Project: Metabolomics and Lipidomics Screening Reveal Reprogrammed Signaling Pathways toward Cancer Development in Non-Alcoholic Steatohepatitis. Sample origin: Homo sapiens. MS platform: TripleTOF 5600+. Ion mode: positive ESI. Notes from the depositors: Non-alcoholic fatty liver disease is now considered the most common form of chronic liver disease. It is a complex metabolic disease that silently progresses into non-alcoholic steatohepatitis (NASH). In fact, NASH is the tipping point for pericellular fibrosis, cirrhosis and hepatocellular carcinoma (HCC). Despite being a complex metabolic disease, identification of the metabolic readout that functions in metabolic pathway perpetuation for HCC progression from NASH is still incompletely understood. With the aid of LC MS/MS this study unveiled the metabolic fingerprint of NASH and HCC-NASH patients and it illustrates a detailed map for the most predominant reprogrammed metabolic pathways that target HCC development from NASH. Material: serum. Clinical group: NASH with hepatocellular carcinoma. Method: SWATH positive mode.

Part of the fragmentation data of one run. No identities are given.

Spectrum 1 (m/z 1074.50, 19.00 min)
616.181 18
617.163 16
1050.620 16
1052.662 26
1053.623 21
1054.633 31
1055.523 60
1056.073 22
1057.554 21
1057.595 18
1058.591 21
1058.672 15
1059.085 15
1062.567 21
1063.567 18
1064.092 27
1065.471 13
1069.742 18
1070.993 25
1071.519 100
1072.493 36
1072.550 18

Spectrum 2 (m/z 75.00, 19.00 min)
53.003 9
55.055 5
58.035 9
59.050 100
60.051 11
61.030 15
69.044 22
70.066 6

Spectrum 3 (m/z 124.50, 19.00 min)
51.021 8
57.069 11
58.066 60
59.050 42
59.074 16
60.052 9
65.041 19
72.080 18
73.065 14
77.040 14
80.050 8
91.056 13
92.055 6
93.039 7
93.061 11
108.080 7
109.076 8
117.137 7
118.088 100
119.091 13
121.031 19
122.095 9

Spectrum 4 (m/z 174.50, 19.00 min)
55.054 14
73.066 17
77.038 24
91.055 22
93.071 15
102.091 18
105.070 19
107.051 15
117.059 14
121.065 13
133.097 15
135.044 30
149.023 49
149.104 14
157.081 12
158.154 100
159.159 13
162.117 23
163.041 18
170.096 16
171.108 15
172.095 12

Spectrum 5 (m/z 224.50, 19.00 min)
73.063 14
77.038 17
119.084 14
121.098 18
129.068 22
131.085 19
135.076 16
140.999 18
149.022 99
159.061 41
165.052 21
173.084 22
177.054 24
191.009 17
204.058 17
205.157 100
207.168 20
214.089 23
217.107 25
219.172 26
220.178 33
222.109 24

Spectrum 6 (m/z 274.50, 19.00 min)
57.069 5
129.053 11
149.021 100
150.025 16
185.117 9
205.085 6
256.298 11
259.190 8
267.196 4

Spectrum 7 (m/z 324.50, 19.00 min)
58.064 18
91.053 67
112.896 11
113.059 13
131.074 9
147.080 30
163.073 18
240.270 100
241.270 35
279.232 44
280.234 9
295.229 9
297.241 12
301.142 9
304.297 41
305.245 15
312.256 9
312.333 11
313.235 34
317.109 10
319.128 9
319.222 28

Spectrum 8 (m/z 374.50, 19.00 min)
112.894 18
149.024 77
163.076 100
199.073 28
259.192 18
279.229 17
299.164 46
305.249 42
317.250 25
323.255 24
329.251 25
335.260 24
341.100 17
341.267 28
343.163 17
347.261 30
351.194 36
355.285 37
363.256 23
365.138 33
365.276 30
371.224 18

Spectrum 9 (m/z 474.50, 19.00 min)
227.202 41
369.191 43
401.302 52
415.319 39
417.299 74
419.313 63
429.335 47
435.308 54
437.329 44
445.119 56
445.327 79
447.344 52
452.329 47
457.292 57
459.312 100
460.333 36
461.327 56
463.338 80
465.253 45
465.345 41
467.270 39
471.294 46

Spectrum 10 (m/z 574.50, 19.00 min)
341.303 78
517.386 47
535.394 38
550.398 32
551.371 40
553.342 28
553.404 28
554.342 32
555.337 25
557.373 31
559.296 31
559.392 29
560.312 23
561.314 61
562.324 45
563.333 58
565.322 73
567.349 31
569.320 100
570.321 36
571.333 74
572.339 26

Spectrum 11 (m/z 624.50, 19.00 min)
341.302 64
355.065 64
356.065 34
583.318 40
584.319 25
604.397 25
605.341 29
607.361 35
608.403 25
609.365 35
610.177 100
611.185 51
612.176 51
613.176 21
613.339 23
614.189 21
616.173 45
617.182 25
617.351 21
619.378 63
620.395 53
621.398 33

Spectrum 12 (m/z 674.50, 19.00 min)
165.093 58
184.075 63
355.070 38
429.092 44
443.351 41
461.361 80
616.187 34
651.411 62
652.422 28
653.429 44
654.417 100
655.329 35
655.433 48
657.363 67
659.393 51
661.410 52
662.403 28
663.441 53
664.460 75
665.398 47
665.463 49
671.344 42

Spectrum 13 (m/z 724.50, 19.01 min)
184.072 100
701.373 24
701.584 17
703.369 18
703.571 32
705.272 17
706.378 14
706.529 17
708.374 16
708.523 19
709.414 20
709.476 18
713.334 39
714.327 18
714.471 20
716.404 15
716.551 17
717.399 19
717.556 35
718.380 16
719.406 36
721.364 18

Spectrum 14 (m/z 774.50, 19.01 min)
184.073 100
752.510 18
753.514 12
754.496 15
755.514 11
756.552 47
757.560 21
758.227 13
758.574 25
759.217 12
759.559 21
760.220 16
760.574 10
761.260 12
763.415 10
766.532 10
767.460 18
768.456 19
768.536 10
769.470 10
769.550 15
770.517 24

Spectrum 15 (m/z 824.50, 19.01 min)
184.072 38
577.512 9
761.458 10
785.444 12
800.565 10
804.558 10
805.562 12
806.568 100
807.458 8
807.574 47
808.576 28
811.487 23
812.516 14
813.477 15
814.546 11
815.572 11
817.453 10
818.495 8
820.521 59
821.522 32
822.539 19
822.748 12

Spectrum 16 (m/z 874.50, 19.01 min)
552.512 52
577.516 65
579.524 53
644.474 51
660.446 52
662.393 49
736.357 71
850.557 64
853.528 81
855.500 100
856.519 87
858.481 46
859.532 85
863.322 46
864.549 46
865.531 70
866.513 51
869.477 51
869.564 59
870.549 82
871.519 86
872.539 72

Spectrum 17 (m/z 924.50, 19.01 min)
519.286 67
586.524 47
627.536 42
694.364 46
712.352 41
754.251 43
840.295 45
901.054 52
901.376 52
901.524 47
905.508 67
907.279 58
907.513 47
909.595 44
913.467 59
915.559 53
916.148 59
918.599 100
920.492 47
920.672 47
921.478 92
922.548 44

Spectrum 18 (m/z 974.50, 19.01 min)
112.894 41
900.195 61
951.511 100
952.542 63
953.055 50
953.557 41
955.337 44
955.536 50
956.546 51
956.655 50
957.617 63
958.424 54
959.571 82
962.135 54
962.496 44
963.665 94
964.597 63
967.534 73
968.683 51
969.673 47
970.077 45
971.442 70

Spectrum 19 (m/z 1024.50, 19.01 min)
563.231 80
1001.468 57
1002.367 66
1003.167 74
1003.535 66
1004.308 57
1004.431 66
1005.557 62
1006.613 74
1008.470 62
1008.647 75
1009.690 91
1010.400 58
1012.570 79
1014.646 49
1014.797 50
1015.453 62
1017.644 50
1018.601 50
1018.643 100
1019.479 74
1020.677 50

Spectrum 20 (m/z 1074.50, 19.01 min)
976.157 22
1050.560 28
1051.571 51
1051.630 38
1052.589 45
1053.076 29
1053.490 26
1056.568 59
1058.580 36
1061.674 53
1062.606 33
1063.514 21
1064.391 23
1064.761 33
1065.465 27
1066.592 20
1069.604 36
1071.309 33
1071.515 100
1072.038 47
1072.506 73
1074.504 28

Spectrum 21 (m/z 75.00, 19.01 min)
53.003 15
53.038 5
57.050 5
59.050 100
60.043 5
60.081 7
61.031 8
64.974 4
65.040 4
69.045 16
70.065 5
72.045 4

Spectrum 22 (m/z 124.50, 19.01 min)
58.066 78
59.049 27
59.073 30
60.078 8
65.040 35
67.052 11
72.081 10
73.065 15
79.055 8
91.053 8
93.059 9
103.053 7
106.067 10
107.054 8
107.076 10
114.090 7
117.070 10
118.087 100
119.091 19
120.084 16
121.027 28
122.100 11

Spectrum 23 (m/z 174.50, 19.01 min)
55.053 18
57.071 19
59.048 14
73.062 17
77.038 21
93.065 17
102.091 22
105.070 18
107.051 19
108.081 14
109.069 15
131.080 14
133.065 20
135.043 47
135.106 16
149.023 68
158.152 100
160.091 20
162.113 22
167.067 24
169.077 14
170.095 22

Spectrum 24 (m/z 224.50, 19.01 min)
69.068 24
73.065 20
91.053 20
93.069 24
95.083 26
105.070 21
119.085 27
121.026 17
135.080 20
145.098 22
149.022 95
159.062 33
161.092 24
163.141 18
173.078 25
177.054 22
203.138 20
205.158 100
206.158 19
207.170 17
214.087 17
220.181 29

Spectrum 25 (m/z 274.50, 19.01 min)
57.069 4
121.027 4
129.055 6
149.022 100
150.026 12
185.116 8
205.085 7
256.298 11
267.193 6

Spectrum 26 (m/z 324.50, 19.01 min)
58.066 20
91.055 81
112.897 13
113.061 17
147.081 36
163.076 35
235.169 14
240.268 100
241.270 16
277.214 16
279.231 54
280.238 15
297.243 18
301.143 13
304.299 46
305.244 21
305.300 16
307.243 12
313.238 39
314.348 13
317.111 14
319.221 28

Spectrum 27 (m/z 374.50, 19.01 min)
147.071 20
149.023 66
163.075 100
199.073 33
277.221 27
279.232 20
299.165 61
305.249 39
317.247 25
335.264 31
341.266 26
347.262 27
349.287 25
351.194 39
353.263 25
355.285 32
357.252 27
365.141 31
365.276 28
366.282 25
367.220 27
369.225 26

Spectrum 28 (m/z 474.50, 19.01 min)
227.198 44
341.018 43
341.301 43
399.293 38
401.303 51
417.298 73
419.316 64
429.084 35
429.334 46
435.304 40
437.323 35
443.314 37
445.117 46
445.328 84
447.342 40
452.327 49
457.282 56
459.309 100
461.318 62
463.336 85
464.327 52
465.343 62

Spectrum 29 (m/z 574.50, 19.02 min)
341.305 81
517.385 39
535.401 32
551.381 46
553.378 67
554.371 36
555.363 31
556.363 25
557.328 29
559.302 26
559.377 43
561.318 77
562.330 57
563.331 91
564.347 24
565.336 100
566.350 25
569.317 83
569.426 29
570.338 36
571.329 85
572.353 36

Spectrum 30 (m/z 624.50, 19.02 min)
184.071 17
341.305 52
355.069 63
356.068 21
583.325 26
601.349 16
601.404 16
603.411 20
605.338 24
607.359 34
608.376 18
609.359 30
610.183 100
611.186 40
612.176 34
613.336 22
616.173 52
617.174 21
618.400 17
619.380 72
620.397 41
621.406 31

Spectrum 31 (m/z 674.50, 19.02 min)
165.089 59
184.071 49
341.017 28
429.088 36
443.348 57
461.359 67
616.171 36
651.387 31
652.417 38
653.413 28
654.412 100
655.320 41
655.420 30
658.402 27
659.383 48
660.395 31
661.268 23
661.388 48
663.419 55
664.454 43
665.422 76
671.416 34

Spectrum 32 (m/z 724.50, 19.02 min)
184.072 100
586.372 15
655.100 23
691.458 18
702.288 18
703.565 35
704.575 16
705.484 18
706.539 25
708.475 23
709.398 43
711.588 26
713.379 16
713.459 20
714.320 20
716.509 20
717.549 32
718.548 17
719.403 25
720.406 23
720.510 18
721.521 17

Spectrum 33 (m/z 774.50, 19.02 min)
184.072 100
185.076 10
281.051 16
341.016 12
591.351 11
751.477 13
754.406 12
754.513 12
756.536 33
757.597 13
758.230 17
758.544 12
758.606 20
759.233 18
759.563 15
760.220 16
760.586 20
762.551 20
766.424 10
767.448 27
768.501 10
768.564 12

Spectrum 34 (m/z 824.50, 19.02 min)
184.073 42
332.333 9
802.604 9
804.547 22
805.415 13
806.571 100
807.458 10
807.577 50
808.573 24
809.447 8
810.623 11
811.491 13
813.503 9
814.543 24
815.666 12
816.564 14
817.423 17
817.572 10
818.343 10
820.533 51
821.536 20
822.539 11

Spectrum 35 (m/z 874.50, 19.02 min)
579.550 38
627.541 53
850.584 55
851.481 53
852.505 44
853.079 39
854.520 42
856.489 75
856.592 51
857.554 71
858.576 70
859.574 40
860.579 48
861.344 47
861.470 46
863.497 40
866.418 47
868.478 40
869.496 40
870.540 100
871.521 53
872.386 55

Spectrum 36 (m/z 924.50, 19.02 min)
429.097 34
547.347 44
692.374 48
752.322 43
754.321 43
794.333 48
808.282 42
882.220 37
906.230 75
906.524 38
907.271 47
907.486 38
907.594 38
908.261 47
908.471 42
909.571 52
911.523 83
914.649 38
919.643 38
921.476 55
922.001 40
922.592 100

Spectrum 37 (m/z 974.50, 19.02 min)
692.385 100
898.174 69
920.201 55
950.920 56
951.550 78
952.602 92
953.413 78
954.580 78
954.755 67
957.528 82
958.519 64
959.462 85
960.109 54
962.587 75
962.667 54
963.535 89
964.123 64
965.503 71
966.586 65
969.554 100
970.483 71
971.551 71

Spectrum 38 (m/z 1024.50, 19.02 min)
616.174 31
878.961 37
1001.650 47
1002.452 39
1002.841 42
1004.579 31
1006.586 57
1008.103 47
1008.928 47
1010.633 42
1013.561 86
1014.192 37
1014.372 37
1015.425 37
1015.538 32
1015.704 37
1018.551 55
1019.767 52
1021.538 37
1021.617 40
1022.494 100
1022.606 42

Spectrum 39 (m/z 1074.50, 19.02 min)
1050.625 20
1051.232 24
1052.601 46
1052.963 30
1053.534 32
1055.501 38
1055.705 46
1056.506 32
1058.708 20
1060.488 22
1060.961 24
1061.593 22
1062.314 24
1063.216 19
1063.557 19
1064.813 20
1064.893 22
1067.319 27
1068.085 24
1069.779 22
1071.506 100
1072.506 86

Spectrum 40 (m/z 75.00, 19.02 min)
53.002 11
55.052 6
56.049 5
58.027 6
59.049 100
60.051 11
60.081 9
61.031 14
69.046 23
72.046 4
72.083 6

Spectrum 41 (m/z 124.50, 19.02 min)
55.053 8
58.064 54
59.048 42
59.072 20
65.037 15
71.052 8
72.081 9
73.064 16
77.037 8
91.054 8
92.047 7
93.055 11
100.074 7
107.070 12
108.079 16
109.076 11
114.090 11
118.085 100
119.089 19
121.028 18
121.085 8
122.094 14

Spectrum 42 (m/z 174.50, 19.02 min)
91.054 13
93.062 11
102.089 15
107.046 13
121.026 12
121.101 11
132.079 11
135.043 22
135.097 14
149.021 49
150.025 12
151.075 12
153.067 11
157.090 13
158.153 100
159.158 14
161.096 15
162.115 21
163.038 14
163.123 11
170.097 12
171.148 11

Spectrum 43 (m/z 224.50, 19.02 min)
69.068 21
73.064 14
81.069 14
91.053 14
117.071 15
119.086 21
133.099 13
135.081 15
145.100 16
147.084 14
149.023 86
159.064 23
165.058 16
177.129 19
205.098 18
205.158 100
207.169 20
217.109 22
219.174 22
220.183 27
221.163 18
222.116 19

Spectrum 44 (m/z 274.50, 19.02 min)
57.070 4
121.029 5
129.055 10
149.024 100
150.026 15
185.119 8
205.088 7
256.302 10
259.196 6
267.199 7

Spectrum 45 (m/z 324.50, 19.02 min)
58.065 14
91.053 63
112.895 11
113.059 9
131.073 10
147.081 30
147.116 10
163.076 17
240.270 100
241.272 15
259.205 10
261.224 11
279.232 40
280.231 12
295.226 11
297.246 21
301.144 10
304.302 36
307.237 13
313.239 26
319.228 37
320.228 13

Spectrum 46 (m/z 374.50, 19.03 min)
129.057 24
149.023 73
163.076 100
199.074 34
277.214 17
281.243 22
299.165 49
305.248 33
323.257 23
329.251 27
335.258 17
341.097 20
347.261 29
351.192 43
355.283 48
356.291 17
357.314 19
359.269 21
361.301 24
365.266 25
369.240 18
371.304 20

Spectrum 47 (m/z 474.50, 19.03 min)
227.201 56
341.019 49
341.301 57
401.308 48
417.301 61
419.319 51
429.341 36
435.309 42
443.318 43
445.118 48
445.329 71
447.346 33
452.324 44
455.298 47
457.293 62
459.312 100
461.326 66
463.330 77
464.325 51
465.246 69
465.362 40
469.344 42

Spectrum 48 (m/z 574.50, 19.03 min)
341.305 44
517.393 30
550.632 21
551.337 28
553.338 23
553.408 30
554.339 29
555.357 36
557.339 22
559.383 27
560.298 25
561.318 71
562.327 86
563.331 83
564.339 34
565.331 100
566.344 29
567.350 36
569.322 77
570.320 22
571.339 78
572.339 41

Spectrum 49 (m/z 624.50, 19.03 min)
341.308 61
355.069 59
356.075 22
583.321 45
601.344 23
603.418 21
605.349 51
607.356 29
609.383 23
610.182 100
610.410 24
611.184 51
612.182 53
613.193 27
613.345 26
615.347 21
616.177 61
617.178 28
618.392 23
619.381 51
620.395 36
621.383 30

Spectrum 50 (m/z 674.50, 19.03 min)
165.093 57
184.074 36
443.353 46
444.354 23
461.362 74
462.366 23
616.175 31
617.187 28
651.403 40
654.423 100
655.325 27
655.437 47
657.401 25
659.387 48
660.395 31
661.315 23
661.398 38
663.420 56
664.453 83
665.439 39
671.300 27
672.320 23

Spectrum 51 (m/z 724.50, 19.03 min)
184.073 100
227.199 22
701.471 17
701.554 31
702.334 20
702.517 44
703.569 61
705.587 26
706.493 20
708.472 30
709.291 26
711.984 21
713.319 27
714.313 25
717.395 40
717.563 32
718.487 20
718.571 20
719.577 21
720.406 20
721.457 17
722.422 21

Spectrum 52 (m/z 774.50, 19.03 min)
184.073 100
751.278 11
751.479 12
752.524 18
753.500 11
756.552 40
757.564 23
758.227 15
758.557 25
759.220 14
760.229 14
760.577 17
761.229 10
762.221 10
763.415 13
764.495 9
767.451 26
767.560 10
768.473 24
770.494 19
771.423 14
772.532 12

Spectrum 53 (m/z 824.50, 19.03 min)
184.073 35
761.454 10
802.606 8
804.352 11
804.547 14
805.548 12
806.571 100
807.481 8
807.574 42
808.577 30
809.586 10
811.495 15
812.514 12
813.523 9
814.543 15
815.594 11
816.565 10
817.447 9
819.510 8
820.521 60
821.530 25
822.447 8

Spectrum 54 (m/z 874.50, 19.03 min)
475.268 50
577.524 39
602.467 49
618.424 39
851.462 42
851.578 55
853.557 100
854.535 53
855.499 38
856.534 68
857.437 51
858.483 45
858.975 42
859.447 53
861.481 53
863.526 50
868.543 67
869.519 74
870.541 38
871.233 38
871.540 54
872.541 36

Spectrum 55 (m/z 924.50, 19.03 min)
470.566 62
628.539 52
698.358 58
764.326 56
901.510 56
905.486 58
906.491 44
907.535 100
910.365 44
911.475 58
913.516 76
914.510 44
915.990 46
916.619 49
918.586 52
919.591 54
919.803 44
921.525 88
922.031 59
922.525 44
922.583 61
922.665 52

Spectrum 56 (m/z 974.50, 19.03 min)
525.348 69
676.405 52
694.399 53
952.880 56
953.837 56
954.556 74
956.165 56
958.199 53
959.665 53
960.163 94
960.472 81
962.595 56
963.471 94
963.556 81
964.587 69
965.603 69
967.534 50
968.589 100
970.051 75
970.524 63
971.431 50
972.145 56

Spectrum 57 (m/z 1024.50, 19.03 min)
112.896 57
114.893 39
562.321 49
1001.609 50
1003.374 58
1006.481 38
1007.520 38
1007.615 42
1008.673 61
1009.413 38
1009.490 43
1009.628 70
1011.594 54
1012.632 100
1012.700 38
1015.533 38
1016.628 47
1017.109 85
1018.672 62
1020.467 46
1021.618 39
1022.732 46

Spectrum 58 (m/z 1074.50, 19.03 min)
546.341 26
1050.597 76
1051.524 43
1051.608 78
1052.565 90
1053.308 38
1053.560 66
1054.558 42
1054.764 43
1054.995 73
1056.629 26
1057.314 50
1057.520 26
1057.662 47
1061.947 85
1063.604 42
1066.596 28
1066.747 36
1067.417 74
1071.496 100
1071.693 33
1072.491 83

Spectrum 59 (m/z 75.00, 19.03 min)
51.022 6
53.001 16
59.048 100
60.046 6
61.028 11
65.038 6
69.044 12

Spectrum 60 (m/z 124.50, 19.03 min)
55.054 7
58.064 63
59.048 36
59.072 14
65.037 22
69.070 7
72.079 15
73.062 20
77.038 9
81.068 6
91.052 11
93.074 6
107.071 8
108.076 9
109.073 6
110.058 7
114.092 10
118.086 100
119.089 20
120.078 6
121.028 20
122.094 11

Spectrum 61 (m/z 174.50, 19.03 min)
73.065 15
91.053 15
93.067 15
102.092 12
105.069 12
107.048 14
121.089 13
133.071 20
135.045 45
135.101 19
149.023 57
150.118 15
157.085 18
158.099 27
158.154 100
159.157 17
161.098 13
162.114 25
163.038 20
170.096 17
171.117 17
172.102 15

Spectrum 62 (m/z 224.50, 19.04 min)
91.054 20
93.070 22
95.085 17
117.069 16
121.030 18
121.102 17
131.086 26
133.100 19
135.116 17
149.023 100
159.065 25
177.055 23
177.129 18
203.140 18
205.161 71
206.162 17
207.167 20
217.105 29
219.175 27
220.183 27
221.148 23
222.106 17

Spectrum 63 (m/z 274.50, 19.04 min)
121.029 5
129.054 7
147.116 6
149.023 100
150.025 10
185.117 5
205.084 6
256.301 9
259.193 5
267.193 8
